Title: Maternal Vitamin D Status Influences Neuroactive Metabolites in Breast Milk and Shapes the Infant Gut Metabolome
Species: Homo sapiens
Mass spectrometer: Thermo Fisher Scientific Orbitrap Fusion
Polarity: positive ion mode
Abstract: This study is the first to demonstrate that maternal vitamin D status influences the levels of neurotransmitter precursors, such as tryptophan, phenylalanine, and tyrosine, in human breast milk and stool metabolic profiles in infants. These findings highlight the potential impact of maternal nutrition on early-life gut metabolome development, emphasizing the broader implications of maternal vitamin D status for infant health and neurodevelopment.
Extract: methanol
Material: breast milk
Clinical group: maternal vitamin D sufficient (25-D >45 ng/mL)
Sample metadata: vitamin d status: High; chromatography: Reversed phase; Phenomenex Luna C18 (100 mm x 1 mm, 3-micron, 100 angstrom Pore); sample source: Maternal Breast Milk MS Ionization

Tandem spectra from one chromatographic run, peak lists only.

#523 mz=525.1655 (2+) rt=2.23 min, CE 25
dominant [60-100%]: 354.108 | major [25-60%]: 354.610 | minor [5-25%]: 184.073 202.078 255.072 264.077 273.081 336.097 345.103 345.605 355.110

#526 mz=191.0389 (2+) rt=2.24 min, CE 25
dominant [60-100%]: 114.971 | major [25-60%]: 91.956 126.971 149.045 167.055 202.078 | minor [5-25%]: 96.961 97.029 119.950 128.951 142.966 144.447 149.961 150.928 150.934 169.034 172.977 173.543

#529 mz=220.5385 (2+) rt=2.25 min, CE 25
dominant [60-100%]: 97.028 | major [25-60%]: 161.096 202.078 236.990 | minor [5-25%]: 117.445 150.937 160.974 173.542 176.969 180.066 188.969 191.020 200.026 200.969 218.979 238.986 255.001 359.586

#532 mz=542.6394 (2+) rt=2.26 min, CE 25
dominant [60-100%]: 371.084 | major [25-60%]: 372.082 | minor [5-25%]: 127.039 145.049 163.060 279.001 281.052 290.057 339.022 361.580 362.079 370.083 370.585 371.585 372.583 381.033 397.043 399.044

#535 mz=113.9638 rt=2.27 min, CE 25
dominant [60-100%]: 56.050 67.054 68.049 69.070 72.937 79.054 81.045 86.060 90.948 91.057 96.081 | major [25-60%]: 54.034 70.065 71.060 73.047 95.049 95.086 97.065

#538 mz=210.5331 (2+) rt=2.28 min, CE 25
dominant [60-100%]: 97.028 | major [25-60%]: 186.969 198.969 199.025 202.078 234.990 | minor [5-25%]: 74.297 78.207 85.028 127.039 132.959 174.968 179.092 190.020 191.037 193.109 200.045 216.979

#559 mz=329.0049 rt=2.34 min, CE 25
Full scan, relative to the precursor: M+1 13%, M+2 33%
dominant [60-100%]: 98.984 | minor [5-25%]: 171.014 174.992 176.989 202.078 252.997 | trace [0-5%]: 111.044

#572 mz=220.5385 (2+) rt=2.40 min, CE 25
dominant [60-100%]: 97.028 | major [25-60%]: 161.096 176.969 202.078 218.980 236.991 | minor [5-25%]: 85.028 119.085 127.039 150.932 150.949 152.070 159.966 160.975 173.546 191.020 200.969 438.040

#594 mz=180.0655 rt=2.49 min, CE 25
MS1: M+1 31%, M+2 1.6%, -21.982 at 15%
dominant [60-100%]: 108.044 152.071 | major [25-60%]: 134.060 180.065 | minor [5-25%]: 79.054 80.050 106.065 137.082 162.092 | trace [0-5%]: 117.980

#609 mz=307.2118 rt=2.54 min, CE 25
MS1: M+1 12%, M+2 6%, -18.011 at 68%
dominant [60-100%]: 171.014 | major [25-60%]: 239.113 307.212 | minor [5-25%]: 155.019 172.014 223.118 240.114

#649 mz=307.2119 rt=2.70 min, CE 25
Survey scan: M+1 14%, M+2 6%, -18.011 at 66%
dominant [60-100%]: 171.014 | major [25-60%]: 239.113 307.212 | minor [5-25%]: 155.019 172.014 223.118 240.114

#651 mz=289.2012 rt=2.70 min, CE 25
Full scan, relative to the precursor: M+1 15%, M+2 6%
dominant [60-100%]: 171.014 202.078 | major [25-60%]: 85.028 90.877 91.039 121.951 127.039 150.928 150.939 153.003 166.037 174.962 187.033 234.876

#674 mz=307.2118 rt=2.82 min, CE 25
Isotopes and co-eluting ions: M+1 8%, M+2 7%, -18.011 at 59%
dominant [60-100%]: 171.014 | major [25-60%]: 239.113 307.212 | minor [5-25%]: 155.019 172.014 223.118 240.114

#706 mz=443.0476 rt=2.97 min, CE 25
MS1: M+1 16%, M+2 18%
dominant [60-100%]: 277.001 | major [25-60%]: 397.042 | minor [5-25%]: 174.969 198.969 202.078 210.969 216.979 233.982 234.990 278.003 289.001 337.022 398.046 | trace [0-5%]: 275.992 443.049

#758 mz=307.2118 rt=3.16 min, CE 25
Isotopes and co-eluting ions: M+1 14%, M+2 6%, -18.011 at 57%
dominant [60-100%]: 171.014 | major [25-60%]: 153.003 239.113 307.212 | minor [5-25%]: 155.019 172.014 221.102 223.118 240.114 289.201 | trace [0-5%]: 137.008 202.078

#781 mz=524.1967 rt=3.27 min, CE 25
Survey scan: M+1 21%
dominant [60-100%]: 182.081 | major [25-60%]: 165.055 | minor [5-25%]: 136.076 183.085 202.078 354.108

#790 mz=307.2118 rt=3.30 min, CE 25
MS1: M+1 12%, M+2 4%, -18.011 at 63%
dominant [60-100%]: 171.014 | major [25-60%]: 153.003 239.113 307.212 | minor [5-25%]: 155.019 172.014 221.102 223.118 240.114 289.201

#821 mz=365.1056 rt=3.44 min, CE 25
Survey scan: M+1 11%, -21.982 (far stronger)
dominant [60-100%]: 365.105 | minor [5-25%]: 202.078 | trace [0-5%]: 70.712 76.844 119.217 121.319 139.056 149.339 173.546 182.260 215.285 222.625 269.568

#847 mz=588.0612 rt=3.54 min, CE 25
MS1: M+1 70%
dominant [60-100%]: 277.001 544.073 | major [25-60%]: 202.078 233.982 275.993 294.003 337.022 397.043 398.051 | minor [5-25%]: 185.961 203.972 215.971 290.009 295.009 349.022 366.433 396.034 545.076

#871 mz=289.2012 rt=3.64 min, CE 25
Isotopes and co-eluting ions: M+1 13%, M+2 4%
dominant [60-100%]: 171.014 | major [25-60%]: 202.078 227.201 | minor [5-25%]: 59.045 157.974

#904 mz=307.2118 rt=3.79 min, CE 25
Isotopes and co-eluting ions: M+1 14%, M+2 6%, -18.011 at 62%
dominant [60-100%]: 171.014 | major [25-60%]: 239.113 307.212 | minor [5-25%]: 155.019 172.014 223.118 240.114

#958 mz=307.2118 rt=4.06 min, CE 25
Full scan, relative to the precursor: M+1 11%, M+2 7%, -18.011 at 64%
dominant [60-100%]: 171.014 | major [25-60%]: 239.113 307.212 | minor [5-25%]: 155.019 172.014 223.118 240.114

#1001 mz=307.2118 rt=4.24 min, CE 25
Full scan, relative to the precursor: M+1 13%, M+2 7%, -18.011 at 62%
dominant [60-100%]: 171.014 | major [25-60%]: 153.003 239.113 307.212 | minor [5-25%]: 155.019 172.014 221.102 223.118 240.114 289.201

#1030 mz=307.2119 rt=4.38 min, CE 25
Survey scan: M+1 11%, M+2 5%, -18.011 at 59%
dominant [60-100%]: 171.014 | major [25-60%]: 153.003 239.113 307.212 | minor [5-25%]: 155.019 172.014 221.102 223.118 289.201 | trace [0-5%]: 240.115

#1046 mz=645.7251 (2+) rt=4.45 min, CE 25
dominant [60-100%]: 274.092 | major [25-60%]: 204.087 292.103 | minor [5-25%]: 121.028 126.055 167.034 168.066 197.045 202.078 256.082 275.096 366.139 495.181 | trace [0-5%]: 173.547 179.034 186.076 214.071

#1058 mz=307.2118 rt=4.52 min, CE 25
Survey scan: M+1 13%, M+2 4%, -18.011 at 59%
dominant [60-100%]: 171.014 | major [25-60%]: 239.113 307.212 | minor [5-25%]: 155.019 172.014 223.118 240.114

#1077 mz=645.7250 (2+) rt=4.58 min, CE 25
dominant [60-100%]: 274.092 | major [25-60%]: 204.087 292.103 | minor [5-25%]: 138.055 167.034 186.076 197.044 202.078 256.081 275.096 366.139 495.181 496.185 | trace [0-5%]: 121.029 126.055 168.066 214.071 367.143

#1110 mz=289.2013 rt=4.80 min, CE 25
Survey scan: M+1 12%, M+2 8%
dominant [60-100%]: 171.014 202.078 | major [25-60%]: 139.005 153.003 | minor [5-25%]: 85.985 98.039 115.952 247.804 251.747

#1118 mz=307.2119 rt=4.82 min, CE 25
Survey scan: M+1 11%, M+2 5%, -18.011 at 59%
dominant [60-100%]: 171.014 | major [25-60%]: 239.113 307.212 | minor [5-25%]: 155.019 172.014 223.118 240.114

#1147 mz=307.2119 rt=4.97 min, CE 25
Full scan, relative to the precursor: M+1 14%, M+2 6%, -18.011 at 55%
dominant [60-100%]: 171.014 | major [25-60%]: 239.113 307.212 | minor [5-25%]: 155.019 172.014 223.118 240.114

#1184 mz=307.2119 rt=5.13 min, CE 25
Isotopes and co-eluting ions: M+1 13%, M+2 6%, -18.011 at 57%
dominant [60-100%]: 171.014 | major [25-60%]: 153.003 221.102 239.113 307.212 | minor [5-25%]: 137.009 155.019 172.014 223.118 240.114 289.201 | trace [0-5%]: 202.078 290.203

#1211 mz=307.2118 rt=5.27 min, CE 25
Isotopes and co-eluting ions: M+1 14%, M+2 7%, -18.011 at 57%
dominant [60-100%]: 171.014 | major [25-60%]: 239.113 307.212 | minor [5-25%]: 155.019 172.014 223.118 | trace [0-5%]: 240.114

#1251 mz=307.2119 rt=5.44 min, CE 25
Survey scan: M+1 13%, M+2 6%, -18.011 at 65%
dominant [60-100%]: 171.014 | major [25-60%]: 153.003 239.113 307.212 | minor [5-25%]: 155.019 172.014 221.102 223.118 289.201 | trace [0-5%]: 137.009 240.114 290.203

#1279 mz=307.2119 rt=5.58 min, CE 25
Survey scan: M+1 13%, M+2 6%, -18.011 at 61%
dominant [60-100%]: 171.014 | major [25-60%]: 239.113 307.212 | minor [5-25%]: 155.019 172.014 223.118 240.114

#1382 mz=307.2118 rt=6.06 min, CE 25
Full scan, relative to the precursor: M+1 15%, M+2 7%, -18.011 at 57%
dominant [60-100%]: 171.014 | major [25-60%]: 153.003 239.113 307.212 | minor [5-25%]: 155.019 172.014 221.102 223.118 289.201 | trace [0-5%]: 240.114

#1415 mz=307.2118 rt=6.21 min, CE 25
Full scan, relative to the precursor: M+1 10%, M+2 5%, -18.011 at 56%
dominant [60-100%]: 171.014 | major [25-60%]: 153.003 221.102 239.113 307.212 | minor [5-25%]: 155.019 172.014 223.118 240.114 289.201 290.203 | trace [0-5%]: 137.008

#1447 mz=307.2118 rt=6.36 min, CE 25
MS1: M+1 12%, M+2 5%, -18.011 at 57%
dominant [60-100%]: 171.014 | major [25-60%]: 239.113 307.212 | minor [5-25%]: 155.019 172.014 223.118 240.114

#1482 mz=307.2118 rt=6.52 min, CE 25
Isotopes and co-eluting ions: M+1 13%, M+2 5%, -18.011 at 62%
dominant [60-100%]: 171.014 | major [25-60%]: 153.003 239.113 307.212 | minor [5-25%]: 155.019 172.014 221.102 223.118 289.201 | trace [0-5%]: 137.009

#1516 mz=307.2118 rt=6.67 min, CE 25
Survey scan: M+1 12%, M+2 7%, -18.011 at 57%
dominant [60-100%]: 171.014 | major [25-60%]: 153.003 239.113 307.212 | minor [5-25%]: 137.008 155.019 172.014 221.102 223.118 240.115 289.201 | trace [0-5%]: 202.078 290.203

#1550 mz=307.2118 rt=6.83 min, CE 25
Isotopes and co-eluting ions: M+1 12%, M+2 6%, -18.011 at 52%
dominant [60-100%]: 171.014 | major [25-60%]: 153.003 239.113 307.212 | minor [5-25%]: 155.019 172.014 221.102 223.118 289.201 290.203

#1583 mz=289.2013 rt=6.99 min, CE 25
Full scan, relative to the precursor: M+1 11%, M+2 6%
dominant [60-100%]: 171.014 202.078 | major [25-60%]: 129.120 150.917 150.926 213.221

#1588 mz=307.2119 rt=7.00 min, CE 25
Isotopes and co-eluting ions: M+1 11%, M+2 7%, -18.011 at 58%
dominant [60-100%]: 171.014 | major [25-60%]: 239.113 307.212 | minor [5-25%]: 155.019 172.014 223.118 240.114

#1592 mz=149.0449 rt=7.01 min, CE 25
dominant [60-100%]: 121.028 125.961 | major [25-60%]: 90.948 93.070 97.008 107.951 121.039 130.966 131.049 | minor [5-25%]: 108.959

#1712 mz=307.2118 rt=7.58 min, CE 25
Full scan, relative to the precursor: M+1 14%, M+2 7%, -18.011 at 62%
dominant [60-100%]: 171.014 | major [25-60%]: 153.003 239.113 307.212 | minor [5-25%]: 155.019 172.014 221.102 223.118 289.201 | trace [0-5%]: 202.078 290.204

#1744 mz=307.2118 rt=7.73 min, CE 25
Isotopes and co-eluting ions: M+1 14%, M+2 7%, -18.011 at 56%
dominant [60-100%]: 171.014 | major [25-60%]: 153.003 239.113 307.212 | minor [5-25%]: 137.009 155.019 221.102 223.118 240.114 289.201 | trace [0-5%]: 172.014 202.078

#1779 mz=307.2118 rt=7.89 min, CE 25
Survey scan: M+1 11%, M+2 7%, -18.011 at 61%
dominant [60-100%]: 171.014 | major [25-60%]: 153.003 239.113 307.212 | minor [5-25%]: 155.019 172.014 221.102 223.118 289.201 | trace [0-5%]: 240.114 290.203

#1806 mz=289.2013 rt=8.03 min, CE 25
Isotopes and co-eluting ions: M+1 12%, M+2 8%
dominant [60-100%]: 171.014 202.078 | major [25-60%]: 130.079 155.019 165.846 227.199 | minor [5-25%]: 94.023 96.956 129.053 160.186 255.118

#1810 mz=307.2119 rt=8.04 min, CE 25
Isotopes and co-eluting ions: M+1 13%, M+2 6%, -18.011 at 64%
dominant [60-100%]: 171.014 | major [25-60%]: 153.003 239.113 307.212 | minor [5-25%]: 155.019 172.014 221.102 223.118 240.114 289.201 | trace [0-5%]: 202.078

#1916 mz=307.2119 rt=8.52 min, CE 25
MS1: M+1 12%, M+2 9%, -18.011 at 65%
dominant [60-100%]: 171.014 | major [25-60%]: 239.113 307.212 | minor [5-25%]: 155.019 172.014 223.118 240.114 | trace [0-5%]: 153.003 202.078

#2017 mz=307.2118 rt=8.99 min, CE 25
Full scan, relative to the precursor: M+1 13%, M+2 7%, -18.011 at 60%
dominant [60-100%]: 171.014 | major [25-60%]: 239.113 307.212 | minor [5-25%]: 155.019 172.014 223.118 | trace [0-5%]: 202.078 240.114

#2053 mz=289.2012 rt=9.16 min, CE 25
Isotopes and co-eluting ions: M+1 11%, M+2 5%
dominant [60-100%]: 202.078 | major [25-60%]: 69.065 81.003 82.037 108.140 171.014 196.875 241.077 256.097

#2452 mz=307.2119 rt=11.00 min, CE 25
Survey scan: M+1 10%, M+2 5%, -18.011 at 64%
dominant [60-100%]: 171.014 | major [25-60%]: 153.003 239.113 307.212 | minor [5-25%]: 150.933 155.019 172.013 202.078 221.102 223.118 240.114 289.201 | trace [0-5%]: 282.225 290.202

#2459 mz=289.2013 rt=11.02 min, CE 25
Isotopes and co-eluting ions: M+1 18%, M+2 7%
dominant [60-100%]: 202.078 | major [25-60%]: 58.965 133.992 171.015 187.948 222.102 227.201

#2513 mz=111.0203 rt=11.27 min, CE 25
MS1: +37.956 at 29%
dominant [60-100%]: 87.004 88.004 | major [25-60%]: 77.999 | minor [5-25%]: 72.937 90.948 97.010 108.958 | trace [0-5%]: 96.009

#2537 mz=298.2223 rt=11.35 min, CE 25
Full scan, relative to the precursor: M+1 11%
dominant [60-100%]: 202.078 253.165 | major [25-60%]: 65.925 89.060 97.101 122.047 132.874 133.087 140.863 155.077 175.819 238.011 249.900

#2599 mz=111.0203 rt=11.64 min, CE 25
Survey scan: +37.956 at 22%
dominant [60-100%]: 87.004 88.004 | major [25-60%]: 77.999 | minor [5-25%]: 72.937 90.948 97.010 108.958 | trace [0-5%]: 96.009

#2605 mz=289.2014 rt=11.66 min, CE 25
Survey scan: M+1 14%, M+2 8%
dominant [60-100%]: 202.078 | major [25-60%]: 67.060 116.027 124.105 137.979 145.888 171.014

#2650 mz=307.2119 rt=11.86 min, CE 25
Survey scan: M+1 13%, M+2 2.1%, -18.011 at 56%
dominant [60-100%]: 171.014 | major [25-60%]: 153.003 239.113 289.202 307.212 | minor [5-25%]: 66.061 69.011 99.921 137.008 150.898 150.920 155.019 172.014 202.078 221.092 221.103 223.118 240.115

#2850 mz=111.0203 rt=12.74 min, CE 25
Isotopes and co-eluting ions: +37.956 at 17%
dominant [60-100%]: 87.004 97.009 | major [25-60%]: 96.009 | minor [5-25%]: 72.937 88.004 90.948 106.015 108.958 | trace [0-5%]: 99.013 111.020

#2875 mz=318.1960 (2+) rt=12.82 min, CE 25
dominant [60-100%]: 89.060 133.086 173.547 202.078 | major [25-60%]: 82.885 102.068 124.697 127.408 130.696 177.112 184.856 242.076 272.854 467.863 630.485

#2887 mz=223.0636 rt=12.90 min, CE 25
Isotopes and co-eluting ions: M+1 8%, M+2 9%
dominant [60-100%]: 177.127 | minor [5-25%]: 113.964 131.974 141.958 155.975 159.969 177.956 178.131 200.972 202.078 223.064 | trace [0-5%]: 119.085 132.959 137.096 156.983

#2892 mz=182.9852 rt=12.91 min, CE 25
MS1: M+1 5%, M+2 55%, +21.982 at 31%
dominant [60-100%]: 113.964 | major [25-60%]: 118.967 | minor [5-25%]: 56.942 72.937 90.948 95.086 131.974 141.958 141.983 159.969

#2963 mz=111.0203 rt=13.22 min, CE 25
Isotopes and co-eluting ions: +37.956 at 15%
dominant [60-100%]: 87.004 | major [25-60%]: 77.999 88.004 | minor [5-25%]: 72.937 90.948 97.009 108.958

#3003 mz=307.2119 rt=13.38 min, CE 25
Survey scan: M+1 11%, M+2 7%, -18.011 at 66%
dominant [60-100%]: 171.014 | major [25-60%]: 202.078 221.103 307.212 | minor [5-25%]: 63.924 86.017 137.008 150.933 150.939 153.003 155.019 172.014 196.910 200.772 211.237 239.113 289.201

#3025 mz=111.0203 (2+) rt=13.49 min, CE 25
dominant [60-100%]: 87.004 97.009 | major [25-60%]: 96.009 98.512 113.964 131.974 | minor [5-25%]: 88.004 90.948 99.013 99.512 106.015 108.518 108.958 111.020 115.964 116.972 133.975 154.990

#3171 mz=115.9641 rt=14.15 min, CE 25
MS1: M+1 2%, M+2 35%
dominant [60-100%]: 70.065 74.060 | major [25-60%]: 88.076 93.037

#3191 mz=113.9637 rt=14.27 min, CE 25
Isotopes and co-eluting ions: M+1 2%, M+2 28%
dominant [60-100%]: 69.070 71.029 79.054 86.060 91.057 96.081 | major [25-60%]: 55.054 62.004 68.050 72.937 90.001 90.948

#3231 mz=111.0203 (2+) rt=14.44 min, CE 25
dominant [60-100%]: 87.004 113.964 | major [25-60%]: 77.999 88.004 | minor [5-25%]: 72.937 87.506 89.507 90.948 96.009 97.009 98.512 99.512 115.964 116.972 131.974 133.975 | trace [0-5%]: 108.958

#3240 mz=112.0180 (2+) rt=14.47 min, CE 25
dominant [60-100%]: 97.009 98.007 | major [25-60%]: 107.013 108.517 109.515 115.964 117.959 133.975 135.970 | minor [5-25%]: 88.004 89.002 99.512 100.510 106.015 116.972 118.967 173.547 202.078

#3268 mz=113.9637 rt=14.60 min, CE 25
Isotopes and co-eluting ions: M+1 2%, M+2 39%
dominant [60-100%]: 69.070 71.029 79.054 | major [25-60%]: 68.050 72.937 86.060 90.001 91.057 96.081 97.065

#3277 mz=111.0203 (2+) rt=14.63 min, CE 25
dominant [60-100%]: 87.004 96.009 97.009 98.512 113.964 131.974 | major [25-60%]: 108.517 115.964 | minor [5-25%]: 88.004 90.948 99.013 99.512 106.015 108.958 111.020 116.972 133.975 154.990

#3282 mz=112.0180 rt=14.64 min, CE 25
dominant [60-100%]: 88.004 89.002 | minor [5-25%]: 78.999 97.010 98.007 | trace [0-5%]: 109.078

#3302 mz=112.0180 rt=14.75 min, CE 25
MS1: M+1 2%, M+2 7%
dominant [60-100%]: 97.009 98.007 | major [25-60%]: 106.015 | minor [5-25%]: 57.935 88.004 89.002 100.011 107.012 109.019 | trace [0-5%]: 102.956

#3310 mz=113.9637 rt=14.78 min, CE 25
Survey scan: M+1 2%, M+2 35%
dominant [60-100%]: 71.029 79.054 | major [25-60%]: 55.054 58.065 69.070 86.060 90.948 91.058
